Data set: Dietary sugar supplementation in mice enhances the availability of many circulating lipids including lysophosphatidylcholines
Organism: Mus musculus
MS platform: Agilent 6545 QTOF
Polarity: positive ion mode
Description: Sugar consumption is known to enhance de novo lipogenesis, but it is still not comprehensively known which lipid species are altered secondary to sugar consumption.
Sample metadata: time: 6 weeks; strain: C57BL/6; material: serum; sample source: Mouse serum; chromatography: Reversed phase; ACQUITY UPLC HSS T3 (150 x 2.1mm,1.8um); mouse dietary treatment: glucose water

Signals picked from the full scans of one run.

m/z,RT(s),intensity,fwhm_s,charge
814.7,1371,3.8e2,5,-
730.6,1371,7.2e2,11,1
939.8,1372,1.5e3,12,-
952.8,1372,9.0e2,9,-
1054.3,1372,1.1e3,4,1
982.8,1372,8.9e2,5,1
1081.3,1372,6.4e2,6,-
952.7,1372,4.9e2,10,-
1082.3,1373,7.1e2,5,1
912.8,1373,5.4e2,13,-
1057.7,1373,4.4e2,4,1
1085.7,1373,3.6e2,4,-
1067.7,1373,3.5e2,3,-
284.3,1373,4.4e2,2,-
1042.9,1373,3.5e2,5,-
1022.8,1374,1.4e3,6,1
766.7,1374,4.5e2,4,-
1050.8,1374,4.3e2,4,1
1035.7,1374,3.3e2,4,1
842.7,1374,1.2e3,18,1
966.7,1374,8.6e2,7,-
1084.7,1374,4.8e2,6,-
836.7,1374,4.4e2,6,-
1055.9,1374,3.6e2,4,-
980.8,1375,3.0e2,2,-
965.7,1376,1.2e3,12,-
906.8,1376,1.1e3,9,1
1034.7,1376,4.5e2,10,-
1007.7,1376,4.0e2,8,-
766.7,1376,5.2e2,5,-
862.8,1377,5.8e2,12,-
911.7,1377,3.8e2,4,-
938.8,1377,2.0e3,12,-
776.7,1377,8.2e2,3,-
980.8,1377,5.2e2,3,-
824.7,1377,3.6e2,3,-
797.7,1377,3.5e2,3,-
873.7,1378,1.7e3,6,1
792.7,1378,1.1e3,5,-
711.6,1378,3.7e2,3,-
745.8,1378,3.5e2,5,-
889.7,1378,3.2e2,4,-
888.8,1379,1.2e3,12,1
823.7,1379,9.0e2,4,-
952.8,1379,7.9e2,5,-
863.8,1379,4.3e2,9,1
707.6,1379,3.8e2,8,-
915.7,1379,9.1e2,6,1
367.3,1379,7.0e2,6,-
791.7,1379,4.5e2,7,-
903.8,1379,3.2e2,4,-
487.4,1379,3.2e2,17,-
849.7,1380,1.1e3,3,-
706.6,1380,7.4e2,10,-
932.8,1380,7.3e2,10,1
984.7,1381,5.3e2,15,-
790.7,1381,6.1e2,9,-
793.7,1381,5.7e2,10,-
929.8,1382,6.6e2,12,-
1080.9,1382,3.9e2,4,1
284.3,1382,3.5e2,2,-
849.7,1382,9.8e2,6,1
500.5,1382,3.3e2,3,-
722.6,1383,9.1e2,2,-
1067.9,1383,7.2e2,5,1
958.8,1383,6.0e2,5,1
1026.8,1383,3.3e2,3,-
776.7,1384,1.5e3,8,1
369.4,1384,1.2e3,9,1
992.7,1384,8.3e2,5,-
762.6,1384,5.1e2,10,-
1033.7,1384,4.1e2,4,1
1060.7,1384,3.7e2,3,1
722.6,1385,1.7e3,4,1
820.7,1385,3.9e2,3,-
880.7,1386,7.4e2,4,-
873.8,1386,7.3e2,5,-
980.9,1386,1.6e3,2,-
780.7,1386,5.6e2,11,-
736.7,1386,5.1e2,4,-
951.8,1387,5.1e2,2,-
917.7,1387,3.5e2,3,-
880.7,1388,9.1e2,3,1
993.7,1388,7.0e2,12,-
985.7,1388,5.2e2,15,1
1022.8,1388,2.1e3,4,1
941.7,1388,2.0e3,7,1
962.8,1388,5.6e2,6,1
284.3,1388,3.6e2,4,-
908.8,1389,2.0e3,5,1
1010.7,1389,8.7e2,8,1
983.7,1389,6.8e2,5,1
976.8,1389,1.2e3,5,1
1128.3,1389,8.7e2,5,-
575.5,1389,6.0e2,5,-
806.7,1389,5.7e2,11,-
1002.8,1389,5.2e2,7,-
832.7,1389,4.5e2,3,-
1092.9,1389,3.5e2,3,-
961.8,1389,3.4e2,11,-
936.8,1389,3.2e2,8,-
781.7,1389,3.0e2,7,-
1129.3,1390,1.0e3,4,1
1157.3,1390,6.8e2,5,1
934.8,1390,1.1e3,6,-
1033.9,1390,5.4e2,5,-
1155.3,1390,5.2e2,5,1
760.5,1390,5.1e2,205,-
833.7,1390,4.8e2,12,-
913.7,1390,3.5e2,3,-
988.8,1391,3.9e2,6,-
1001.8,1391,3.7e2,7,-
876.8,1391,3.4e2,8,-
752.7,1392,1.9e3,3,1
967.7,1392,1.4e3,7,-
1002.9,1392,8.1e2,4,1
766.7,1392,7.0e2,3,-
1019.8,1392,4.8e2,9,1
1009.7,1392,4.5e2,7,-
1066.9,1392,3.8e2,4,1
807.7,1392,3.8e2,9,-
958.8,1392,3.7e2,3,-
832.7,1392,6.1e2,5,-
1020.7,1392,3.3e2,4,-
943.8,1393,6.2e2,10,-
1012.7,1393,3.1e2,2,-
968.7,1393,8.4e2,8,-
767.7,1393,5.3e2,5,-
682.6,1394,6.2e2,6,1
1036.7,1394,4.5e2,6,1
1057.9,1394,3.4e2,3,-
858.8,1394,1.6e3,7,1
283.3,1395,8.0e2,3,-
700.6,1395,4.7e2,4,-
969.7,1395,7.1e2,14,-
891.7,1395,4.8e2,6,-
440.4,1396,5.0e2,48,-
515.4,1396,4.8e2,7,-
487.4,1396,4.6e2,4,-
863.7,1396,3.5e2,3,-
370.4,1396,3.4e2,8,-
284.3,1396,3.3e2,7,-
887.7,1396,3.3e2,2,-
913.7,1396,4.8e2,6,-
738.6,1397,1.4e3,9,1
882.8,1397,1.4e3,13,1
743.6,1397,5.1e2,4,1
952.8,1397,7.8e2,5,-
832.7,1397,6.2e2,3,-
799.7,1397,3.7e2,5,-
1046.0,1397,3.0e2,2,-
995.8,1398,6.5e2,8,-
910.8,1398,6.0e2,8,1
765.6,1398,5.5e2,100,-
908.8,1398,2.0e3,6,-
1004.9,1398,5.7e2,2,-
960.7,1398,3.4e2,15,-
283.3,1399,9.8e2,11,-
768.7,1399,5.9e2,11,1
1068.9,1399,4.9e2,7,-
970.7,1399,3.6e2,5,-
672.4,1399,3.6e2,20,-
953.8,1399,5.6e2,6,-
987.7,1399,4.4e2,15,-
864.8,1400,1.1e3,4,1
917.7,1400,9.7e2,9,-
904.8,1400,2.1e3,6,-
825.7,1400,1.4e3,6,1
1004.9,1400,7.0e2,4,-
1012.7,1400,5.4e2,7,1
959.7,1400,4.9e2,5,-
985.7,1400,4.4e2,14,-
952.8,1400,8.2e2,6,-
986.7,1400,7.4e2,7,-
939.8,1400,3.3e2,5,-
864.8,1401,9.3e2,2,-
960.8,1401,4.8e2,7,1
977.8,1401,1.3e3,13,-
1056.9,1401,8.9e2,6,1
937.8,1401,4.1e2,5,-
1042.9,1402,1.7e3,8,1
903.8,1402,5.6e2,6,-
549.5,1402,3.5e2,4,-
867.7,1402,5.8e2,5,-
573.5,1402,5.1e2,6,-
970.9,1402,3.7e2,3,-
1230.3,1403,4.9e2,4,-
864.8,1403,5.3e2,2,-
1202.3,1404,9.0e2,5,1
1024.8,1404,3.4e2,6,-
478.4,1404,3.1e2,8,-
1231.3,1404,5.9e2,4,1
1229.3,1404,3.7e2,4,-
914.8,1405,7.3e2,5,-
852.8,1405,3.7e2,7,-
928.8,1405,2.1e3,6,1
575.5,1405,1.3e3,6,1
893.7,1405,1.2e3,5,1
962.7,1405,4.6e2,5,1
936.6,1405,3.9e2,12,-
